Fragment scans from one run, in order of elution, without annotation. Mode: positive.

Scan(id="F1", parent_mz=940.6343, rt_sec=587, peaks=[(104.0740, 64), (132.0736, 34), (314.0873, 105), (544.3613, 660), (545.3651, 273), (546.3630, 58), (562.3712, 247), (563.3738, 85), (629.2197, 28), (665.2116, 26), (681.5825, 32), (774.5529, 25), (940.6345, 1000)])

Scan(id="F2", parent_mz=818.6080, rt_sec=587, peaks=[(86.0613, 60), (146.9551, 275), (184.0503, 698), (323.1001, 80), (383.3613, 56), (613.5564, 120), (635.5366, 323), (636.5411, 249), (756.5493, 69), (759.5314, 1000), (760.5374, 598), (761.5429, 149), (798.6096, 62), (799.5990, 65), (815.5692, 224), (815.6657, 87), (816.5752, 358), (818.6075, 827)])

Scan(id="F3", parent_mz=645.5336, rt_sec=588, peaks=[(256.2474, 117), (262.2381, 660), (263.2399, 100), (264.2525, 813), (265.2572, 137), (280.2498, 375), (281.2541, 109), (286.1308, 81), (500.4791, 842), (501.4825, 407), (502.4933, 1000), (503.4984, 443), (504.4989, 76), (518.4906, 980), (519.4929, 292), (520.5048, 906), (521.5075, 436), (643.4895, 185)])

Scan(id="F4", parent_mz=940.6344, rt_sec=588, peaks=[(104.0749, 36), (314.0878, 79), (544.3618, 664), (545.3636, 188), (546.3699, 34), (556.1818, 23), (562.3750, 203), (563.3748, 75), (629.2256, 35), (630.2258, 31), (631.2278, 32), (665.2151, 37), (681.5877, 60), (682.5872, 29), (759.5333, 21), (937.7563, 21), (938.7688, 22), (940.6350, 1000)])

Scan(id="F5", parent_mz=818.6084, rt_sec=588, peaks=[(71.0467, 56), (85.0660, 48), (86.0612, 91), (146.9559, 329), (184.0511, 736), (323.0988, 115), (613.5565, 135), (614.5605, 66), (635.5369, 402), (636.5433, 187), (759.5327, 1000), (760.5407, 638), (761.5354, 139), (798.5988, 98), (815.5712, 161), (815.6494, 59), (816.5664, 513), (818.6064, 795)])

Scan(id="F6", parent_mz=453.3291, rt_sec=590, peaks=[(187.0140, 1000), (188.0175, 110), (205.0256, 51), (453.3289, 125)])

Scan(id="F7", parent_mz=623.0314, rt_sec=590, peaks=[(289.9280, 52), (331.9425, 80), (351.9505, 61), (353.9434, 39), (393.9629, 147), (413.9696, 106), (415.9637, 90), (455.9799, 138), (457.9792, 46), (475.9884, 174), (477.9837, 359), (540.0035, 824), (541.0071, 106), (558.0143, 231), (623.0328, 1000)])

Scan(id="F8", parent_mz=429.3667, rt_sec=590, peaks=[(137.0675, 45), (149.0702, 127), (151.0496, 76), (163.0865, 158), (165.0275, 44), (165.0666, 1000), (166.0703, 91), (167.0457, 190), (175.0873, 61), (177.0673, 175), (191.0847, 161), (205.1025, 153), (207.0825, 48), (219.1197, 112), (233.1352, 61), (367.1770, 76), (427.2073, 53), (429.3661, 140)])

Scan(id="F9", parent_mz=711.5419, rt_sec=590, peaks=[(168.0413, 17), (184.0508, 75), (279.0706, 15), (332.2795, 35), (358.2978, 49), (359.3057, 37), (429.2754, 13), (482.3247, 96), (483.3303, 28), (551.3201, 15), (586.5156, 106), (587.5195, 27), (607.4003, 14), (708.5316, 33), (708.5867, 34), (709.5327, 43), (709.5914, 14), (711.5405, 1000)])

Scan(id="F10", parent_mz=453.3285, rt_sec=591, peaks=[(187.0142, 1000), (188.0180, 103), (205.0254, 42), (453.3280, 136)])

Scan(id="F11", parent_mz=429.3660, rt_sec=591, peaks=[(95.0510, 36), (137.0680, 65), (149.0695, 127), (151.0488, 71), (163.0871, 155), (165.0293, 40), (165.0663, 1000), (166.0703, 102), (167.0456, 143), (173.1084, 36), (175.0872, 51), (177.0672, 134), (191.0851, 141), (201.1079, 35), (205.1010, 168), (219.1192, 91), (233.1354, 42), (429.3668, 114)])

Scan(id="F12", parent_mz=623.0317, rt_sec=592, peaks=[(289.9280, 74), (290.9139, 45), (331.9425, 79), (351.9475, 50), (373.9570, 40), (393.9640, 175), (413.9687, 91), (415.9662, 93), (455.9812, 169), (457.9774, 45), (475.9900, 158), (477.9856, 327), (478.9829, 42), (540.0048, 807), (541.0072, 93), (558.0143, 297), (623.0313, 1000)])

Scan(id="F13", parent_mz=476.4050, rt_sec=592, peaks=[(137.0300, 101), (151.0496, 285), (152.0522, 59), (165.0279, 108), (165.0664, 97), (167.0461, 1000), (168.0480, 116), (177.0680, 67), (179.0468, 142), (189.0685, 89), (189.1059, 57), (193.0644, 174), (203.0869, 159), (207.0793, 194), (221.0950, 157), (413.3325, 84), (431.3450, 506), (432.3454, 137)])

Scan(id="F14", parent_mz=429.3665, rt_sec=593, peaks=[(135.0510, 59), (137.0682, 71), (139.0479, 45), (149.0693, 106), (151.0488, 39), (159.0918, 35), (163.0868, 178), (165.0666, 1000), (166.0700, 110), (167.0465, 45), (175.0877, 57), (177.0674, 210), (187.0888, 45), (191.0843, 185), (205.1016, 146), (219.1178, 72), (233.1357, 55), (429.3626, 99)])

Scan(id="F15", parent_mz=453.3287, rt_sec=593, peaks=[(93.0359, 31), (184.8658, 54), (187.0139, 1000), (188.0191, 117), (205.0284, 53), (226.1997, 40), (300.3117, 62), (451.2628, 43), (453.3311, 236)])

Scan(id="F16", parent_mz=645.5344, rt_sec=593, peaks=[(95.0524, 54), (256.2454, 63), (262.2363, 289), (263.2419, 94), (264.2526, 701), (265.2549, 164), (280.2491, 395), (281.2531, 86), (500.4801, 417), (501.4824, 179), (502.4955, 1000), (503.4989, 417), (518.4902, 432), (519.4940, 189), (520.5065, 974), (521.5088, 321), (522.5185, 67), (643.4894, 81)])

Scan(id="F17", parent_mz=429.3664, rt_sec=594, peaks=[(135.0531, 52), (137.0684, 46), (149.0696, 140), (163.0858, 177), (164.0914, 58), (165.0666, 1000), (166.0706, 87), (175.0882, 67), (177.0688, 171), (187.0892, 55), (191.0845, 143), (205.1019, 107), (219.1199, 99), (233.1347, 48), (367.1764, 57), (427.2024, 54), (427.2966, 62), (429.3668, 143)])

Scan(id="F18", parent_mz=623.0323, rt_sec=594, peaks=[(289.9286, 45), (331.9428, 82), (351.9493, 66), (353.9464, 48), (393.9644, 181), (413.9726, 122), (415.9644, 100), (455.9808, 157), (457.9774, 53), (475.9908, 171), (477.9858, 323), (540.0040, 893), (541.0081, 86), (558.0151, 285), (623.0324, 1000)])

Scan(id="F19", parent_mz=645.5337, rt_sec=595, peaks=[(121.0716, 57), (262.2373, 288), (264.2526, 712), (265.2553, 141), (280.2499, 333), (281.2540, 83), (500.4787, 423), (501.4819, 146), (502.4946, 1000), (503.4991, 342), (504.5027, 59), (518.4883, 369), (519.4875, 133), (520.5049, 864), (521.5088, 461), (522.5163, 72), (627.5181, 61), (643.4952, 94)])

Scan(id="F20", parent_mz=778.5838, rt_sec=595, peaks=[(91.0208, 43), (133.0752, 36), (147.0903, 50), (163.9834, 44), (184.0510, 528), (185.0577, 34), (294.1732, 33), (337.1659, 59), (353.2961, 76), (601.5125, 52), (635.5273, 41), (639.5352, 202), (640.5453, 77), (775.5381, 196), (775.6634, 40), (776.5641, 68), (776.6647, 55), (778.5859, 1000)])

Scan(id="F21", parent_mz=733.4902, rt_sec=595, peaks=[(184.0498, 43), (279.0698, 141), (280.0750, 31), (297.0826, 79), (321.2993, 29), (325.2599, 35), (361.2667, 41), (383.3579, 77), (561.3414, 53), (612.5316, 30), (621.3606, 40), (673.4646, 131), (674.4670, 55), (730.5300, 173), (730.6000, 80), (731.5276, 121), (731.6049, 51), (733.4875, 1000)])

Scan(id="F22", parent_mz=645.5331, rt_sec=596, peaks=[(262.2369, 328), (264.2523, 759), (265.2564, 182), (280.2493, 422), (281.2530, 87), (339.1838, 103), (500.4791, 465), (501.4834, 158), (502.4948, 1000), (503.4955, 416), (518.4900, 385), (519.4941, 164), (520.5055, 935), (521.5076, 333), (522.5114, 85), (627.5241, 68), (643.4578, 64), (643.4938, 91)])

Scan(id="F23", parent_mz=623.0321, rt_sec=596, peaks=[(269.9210, 55), (289.9311, 46), (329.9468, 47), (331.9443, 92), (351.9496, 65), (353.9445, 66), (393.9615, 180), (395.9554, 45), (413.9687, 130), (415.9640, 130), (455.9806, 145), (457.9754, 65), (475.9878, 178), (477.9854, 352), (540.0034, 849), (541.0079, 103), (558.0125, 262), (623.0308, 1000)])

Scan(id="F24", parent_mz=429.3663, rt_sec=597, peaks=[(149.0696, 182), (151.0490, 68), (158.9383, 94), (163.0873, 181), (165.0666, 1000), (166.0700, 90), (175.0888, 90), (177.0672, 196), (187.0867, 78), (191.0855, 97), (205.1008, 216), (206.1088, 74), (219.1195, 112), (233.1306, 60), (367.1766, 203), (427.2031, 151), (427.2935, 114), (429.3651, 159)])

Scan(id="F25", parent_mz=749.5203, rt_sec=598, peaks=[(184.0513, 81), (185.0534, 7), (239.2200, 7), (313.2614, 17), (314.2641, 6), (361.2650, 5), (383.3628, 6), (493.2733, 67), (494.2791, 22), (497.3038, 162), (498.3069, 47), (499.3108, 6), (746.6048, 14), (747.5038, 5), (747.5588, 6), (747.6099, 8), (749.5202, 1000)])

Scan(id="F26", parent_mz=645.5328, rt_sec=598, peaks=[(262.2375, 223), (263.2403, 61), (264.2531, 640), (265.2560, 207), (280.2490, 376), (339.1818, 81), (500.4785, 333), (501.4818, 129), (502.4950, 871), (503.4969, 382), (504.4968, 54), (518.4895, 322), (519.4952, 118), (520.5057, 1000), (521.5104, 329), (522.5139, 84), (642.4777, 60), (643.4866, 137)])

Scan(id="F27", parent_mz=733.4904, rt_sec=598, peaks=[(184.0512, 47), (233.0618, 89), (251.0773, 48), (261.0587, 74), (279.0724, 257), (280.0740, 49), (297.0832, 117), (321.3016, 104), (361.2610, 59), (383.3595, 119), (561.3373, 47), (673.4626, 111), (674.4739, 68), (730.5283, 192), (730.5997, 60), (731.5270, 115), (731.5934, 61), (733.4882, 1000)])

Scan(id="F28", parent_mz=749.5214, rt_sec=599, peaks=[(91.0044, 12), (124.9709, 13), (135.0890, 10), (163.9831, 10), (184.0506, 264), (185.0539, 20), (313.2639, 27), (361.2615, 10), (493.2739, 83), (494.2816, 21), (497.3048, 180), (498.3079, 71), (499.3084, 12), (689.4991, 9), (746.6053, 32), (747.5081, 16), (747.6038, 29), (749.5213, 1000)])

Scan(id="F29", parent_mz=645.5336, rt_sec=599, peaks=[(256.2483, 67), (262.2366, 227), (264.2530, 735), (265.2552, 100), (280.2489, 407), (500.4790, 271), (501.4817, 177), (502.4942, 969), (503.4984, 323), (504.4974, 81), (518.4902, 321), (519.4944, 119), (520.5068, 1000), (521.5087, 391), (522.5128, 105), (535.3203, 148), (642.4813, 133), (643.4857, 74)])

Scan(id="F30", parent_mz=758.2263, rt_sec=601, peaks=[(149.0196, 284), (167.0316, 277), (184.0509, 478), (221.0659, 230), (225.0234, 235), (239.0772, 350), (281.0357, 355), (299.0486, 1000), (300.0475, 297), (301.0449, 184), (341.0081, 174), (355.0603, 325), (359.0183, 535), (360.0189, 202), (415.0291, 294), (429.0803, 313), (503.1023, 258), (504.1031, 174)])

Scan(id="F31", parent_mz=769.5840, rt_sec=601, peaks=[(128.1136, 18), (146.9550, 48), (184.0511, 545), (185.0555, 17), (213.9155, 20), (371.2458, 31), (507.1579, 19), (561.5305, 23), (583.5072, 35), (625.5128, 17), (707.4962, 87), (708.5038, 45), (709.5140, 35), (766.5766, 189), (767.5822, 124), (769.5835, 1000)])

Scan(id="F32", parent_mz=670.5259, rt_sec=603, peaks=[(129.9732, 58), (147.9869, 230), (181.0279, 104), (235.0417, 45), (253.0565, 239), (309.1206, 48), (355.2149, 46), (542.4916, 211), (543.4941, 130), (560.4975, 243), (561.5035, 99), (611.4575, 73), (612.4971, 1000), (613.5003, 375), (614.4993, 130), (667.5131, 226), (668.5199, 184), (668.5828, 75)])

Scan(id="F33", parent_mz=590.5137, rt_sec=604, peaks=[(81.0342, 290), (95.0516, 306), (109.0693, 188), (131.0566, 180), (145.0741, 273), (147.0891, 192), (159.0916, 203), (179.1575, 183), (257.2098, 690), (258.2151, 192), (274.2385, 687), (275.2260, 227), (280.2490, 1000), (281.2502, 169), (292.2493, 162), (554.4890, 368), (555.4946, 198), (587.5478, 185)])

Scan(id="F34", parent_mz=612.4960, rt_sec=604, peaks=[(136.0534, 17), (145.0733, 16), (173.1119, 17), (177.1406, 20), (239.2225, 15), (282.2640, 38), (299.2932, 19), (300.2947, 15), (325.2026, 18), (340.3081, 23), (341.1960, 16), (359.2130, 33), (539.4304, 18), (609.4288, 27), (609.6705, 76), (610.4371, 52), (610.5057, 32), (612.4954, 1000)])

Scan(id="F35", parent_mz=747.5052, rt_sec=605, peaks=[(184.0505, 749), (185.0547, 60), (205.0651, 39), (233.0616, 44), (251.0746, 299), (252.0786, 36), (269.0876, 109), (325.2025, 31), (575.3532, 64), (612.4932, 39), (635.3775, 42), (687.4825, 123), (688.4909, 43), (689.4951, 29), (744.0491, 52), (744.5427, 328), (745.5470, 159), (747.5050, 1000)])

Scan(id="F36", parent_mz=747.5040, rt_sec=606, peaks=[(184.0507, 724), (185.0544, 55), (205.0634, 51), (223.0779, 47), (233.0622, 60), (251.0745, 274), (252.0790, 48), (269.0880, 195), (308.1367, 42), (575.3535, 40), (581.4529, 42), (635.3748, 54), (684.5220, 46), (687.4798, 120), (688.4924, 51), (744.5395, 439), (745.5443, 263), (747.5051, 1000)])

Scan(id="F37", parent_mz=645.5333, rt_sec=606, peaks=[(213.0565, 154), (262.2354, 147), (264.2528, 778), (265.2548, 194), (280.2486, 243), (281.2513, 104), (500.4778, 336), (501.4844, 95), (502.4933, 909), (503.4970, 388), (518.4896, 285), (520.5051, 1000), (521.5078, 299), (522.5112, 121), (535.3186, 224), (589.4437, 88), (642.4756, 190), (643.4865, 239)])

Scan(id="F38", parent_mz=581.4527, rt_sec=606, peaks=[(107.0535, 140), (133.0719, 48), (145.0736, 80), (147.0905, 39), (159.0925, 64), (197.1127, 36), (211.1246, 48), (267.1943, 53), (296.1802, 38), (307.1898, 43), (323.1906, 72), (325.2024, 1000), (326.2037, 229), (327.2162, 149), (328.2205, 46), (578.4465, 798), (579.4435, 309), (581.4526, 741)])

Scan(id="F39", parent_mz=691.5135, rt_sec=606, peaks=[(109.0676, 31), (169.9718, 30), (184.0520, 28), (273.1708, 27), (332.2801, 28), (385.2256, 107), (386.2329, 28), (389.1859, 26), (405.1770, 20), (432.2443, 31), (494.4877, 21), (613.5659, 21), (630.4954, 24), (633.5073, 22), (688.5131, 60), (689.4958, 365), (689.5789, 45), (691.5115, 1000)])

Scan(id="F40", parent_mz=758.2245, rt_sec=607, peaks=[(147.0379, 180), (167.0299, 184), (184.0505, 253), (221.0652, 270), (225.0227, 210), (239.0758, 359), (281.0361, 477), (299.0481, 1000), (300.0486, 201), (301.0472, 186), (341.0088, 173), (355.0574, 438), (356.0598, 186), (359.0180, 501), (415.0321, 342), (416.0291, 179), (429.0827, 250), (503.1030, 275)])

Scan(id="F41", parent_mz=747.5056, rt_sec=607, peaks=[(184.0508, 416), (205.0661, 31), (223.0782, 30), (233.0636, 74), (251.0751, 200), (252.0789, 48), (269.0878, 277), (270.0893, 37), (308.1376, 43), (572.3904, 32), (575.3542, 72), (684.5153, 60), (687.4808, 144), (688.4879, 68), (744.0519, 30), (744.5421, 323), (745.5450, 189), (747.5051, 1000)])

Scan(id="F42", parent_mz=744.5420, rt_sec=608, peaks=[(184.0509, 833), (205.0658, 91), (223.0784, 66), (233.0634, 175), (251.0749, 411), (252.0782, 64), (269.0873, 444), (308.1369, 76), (572.3881, 76), (575.3541, 116), (632.4150, 70), (635.3834, 64), (684.5231, 94), (685.5216, 71), (687.4828, 269), (688.4875, 93), (742.5258, 253), (744.5424, 1000)])

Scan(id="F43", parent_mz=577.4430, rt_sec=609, peaks=[(237.1288, 20), (253.1243, 9), (295.1747, 121), (296.1785, 20), (325.2022, 11), (535.3969, 22), (536.3976, 6), (575.4157, 10), (577.4426, 1000)])

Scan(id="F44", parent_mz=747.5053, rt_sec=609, peaks=[(184.0507, 447), (205.0669, 46), (233.0634, 50), (251.0752, 428), (252.0779, 66), (269.0873, 200), (308.1361, 60), (572.3897, 60), (575.3556, 52), (632.4108, 56), (684.5225, 109), (685.5194, 59), (687.4815, 103), (688.4889, 60), (744.0524, 67), (744.5417, 796), (745.5452, 558), (747.5063, 1000)])

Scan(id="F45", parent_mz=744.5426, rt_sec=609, peaks=[(184.0507, 427), (185.0542, 35), (205.0656, 33), (233.0627, 47), (251.0744, 344), (269.0869, 90), (308.1359, 58), (572.3854, 55), (575.3549, 32), (576.4971, 89), (577.5027, 30), (632.4140, 47), (635.3693, 39), (684.5212, 97), (685.5217, 33), (687.4825, 61), (742.5287, 172), (744.5411, 1000)])

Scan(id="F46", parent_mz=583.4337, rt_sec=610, peaks=[(145.0785, 16), (282.2670, 18), (307.1932, 24), (325.2020, 217), (326.2049, 68), (327.2141, 26), (580.4509, 78), (581.2743, 22), (581.4515, 523), (583.4320, 1000)])

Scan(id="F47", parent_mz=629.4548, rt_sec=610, peaks=[(84.9934, 161), (99.0085, 52), (144.0756, 62), (147.0905, 68), (239.2222, 60), (297.1966, 77), (311.2058, 66), (325.2021, 86), (326.2046, 76), (327.2181, 361), (328.2162, 82), (339.2455, 83), (371.2150, 62), (373.2188, 56), (626.4503, 85), (626.5396, 1000), (627.4607, 396), (627.5381, 678)])

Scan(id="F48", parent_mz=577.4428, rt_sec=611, peaks=[(105.0362, 25), (107.0535, 27), (109.0686, 14), (123.0878, 16), (163.0535, 21), (171.0929, 17), (237.1285, 22), (295.1737, 113), (320.2145, 15), (321.1649, 23), (323.1841, 21), (325.2011, 148), (327.2167, 47), (328.2245, 16), (535.3986, 20), (574.4480, 24), (575.4235, 136), (577.4423, 1000)])

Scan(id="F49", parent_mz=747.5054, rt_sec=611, peaks=[(184.0503, 470), (205.0646, 81), (233.0636, 71), (251.0742, 379), (252.0782, 61), (269.0872, 77), (308.1342, 62), (572.3884, 46), (576.4936, 271), (577.4987, 126), (632.4172, 60), (684.5243, 118), (685.5249, 58), (687.4853, 81), (744.0508, 47), (744.5424, 1000), (745.5446, 630), (747.5050, 693)])

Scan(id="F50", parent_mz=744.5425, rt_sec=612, peaks=[(184.0506, 532), (185.0539, 48), (205.0654, 85), (233.0627, 71), (251.0750, 452), (252.0760, 52), (269.0852, 101), (308.1377, 36), (572.3868, 57), (576.4941, 390), (577.4960, 166), (632.4132, 51), (684.5215, 70), (685.5176, 39), (687.4792, 95), (741.5678, 42), (742.5240, 128), (744.5409, 1000)])

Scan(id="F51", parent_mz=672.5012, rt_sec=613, peaks=[(352.2518, 199), (353.2558, 46), (416.2524, 1000), (417.2553, 258), (418.2483, 60), (669.5009, 32), (670.5181, 32), (670.5549, 34), (672.4984, 82)])

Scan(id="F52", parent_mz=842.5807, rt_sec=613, peaks=[(272.1492, 13), (300.1465, 32), (318.1579, 27), (328.1399, 20), (346.1551, 107), (347.1616, 19), (364.1665, 36), (365.1704, 13), (610.4205, 17), (670.4277, 42), (671.4360, 20), (722.5417, 17), (730.4545, 22), (731.4488, 14), (782.5609, 98), (783.5634, 45), (784.5805, 22), (842.5828, 1000)])

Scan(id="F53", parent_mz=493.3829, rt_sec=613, peaks=[(90.9431, 21), (223.1112, 20), (269.1208, 177), (270.1237, 21), (325.1971, 37), (326.2018, 22), (381.2524, 630), (382.2531, 108), (491.3297, 19), (493.3833, 1000)])

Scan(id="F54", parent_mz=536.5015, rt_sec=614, peaks=[(250.2354, 75), (256.2463, 35), (262.2371, 1000), (263.2398, 218), (280.2487, 183), (281.2526, 35)])

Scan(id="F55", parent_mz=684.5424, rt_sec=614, peaks=[(179.0488, 81), (189.0351, 89), (197.0599, 73), (207.0450, 333), (225.0561, 1000), (226.0601, 152), (243.0687, 178), (264.1059, 314), (265.1092, 84), (356.2016, 66), (467.3340, 104), (558.4852, 533), (559.4863, 302), (623.4675, 73), (625.4771, 93), (681.5349, 99), (682.5189, 79), (682.6179, 66)])

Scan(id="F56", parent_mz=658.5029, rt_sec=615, peaks=[(161.0342, 58), (179.0465, 71), (207.0445, 146), (225.0571, 681), (226.0608, 68), (243.0704, 59), (377.1839, 93), (434.2439, 48), (437.2065, 56), (489.3138, 234), (546.3746, 165), (547.3768, 61), (549.3381, 203), (550.3395, 44), (601.4442, 302), (602.4493, 87), (656.4875, 91), (658.5021, 1000)])

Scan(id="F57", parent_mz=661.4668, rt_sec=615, peaks=[(179.0479, 25), (207.0440, 79), (225.0569, 385), (226.0620, 47), (377.1856, 52), (434.2443, 28), (437.2076, 28), (489.3152, 80), (490.3167, 29), (546.3764, 114), (547.3795, 47), (549.3394, 131), (550.3405, 38), (601.4452, 120), (602.4451, 41), (658.5027, 454), (659.5073, 249), (661.4661, 1000)])

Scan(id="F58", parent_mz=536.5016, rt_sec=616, peaks=[(94.0325, 36), (250.2373, 90), (256.2466, 52), (262.2367, 1000), (263.2404, 216), (280.2500, 181), (282.2655, 46)])

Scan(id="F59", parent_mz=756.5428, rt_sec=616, peaks=[(184.0520, 23), (256.1193, 25), (274.1292, 50), (292.1404, 21), (302.1269, 37), (320.1368, 182), (321.1430, 34), (362.2656, 21), (472.2645, 28), (584.3881, 46), (644.4120, 65), (645.4130, 20), (654.4253, 31), (696.5182, 108), (697.5244, 55), (753.5660, 21), (754.5653, 18), (756.5416, 1000)])

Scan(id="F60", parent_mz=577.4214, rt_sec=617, peaks=[(321.1710, 117), (322.1740, 30), (323.1856, 16), (339.1820, 25), (340.1874, 7), (577.4213, 1000)])

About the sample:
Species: Sarcophyton glaucum
Instrument: maXis
Method: C18 reverse phase, ESI positive, maXis
Material: soft coral tissue, dried
Latitude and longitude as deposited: 7.08 N, 134.26 E
Extract: dichloromethane-methanol (1:1)
Genotype: clade D
Dataset: Sarcophyton coral samples from Palau
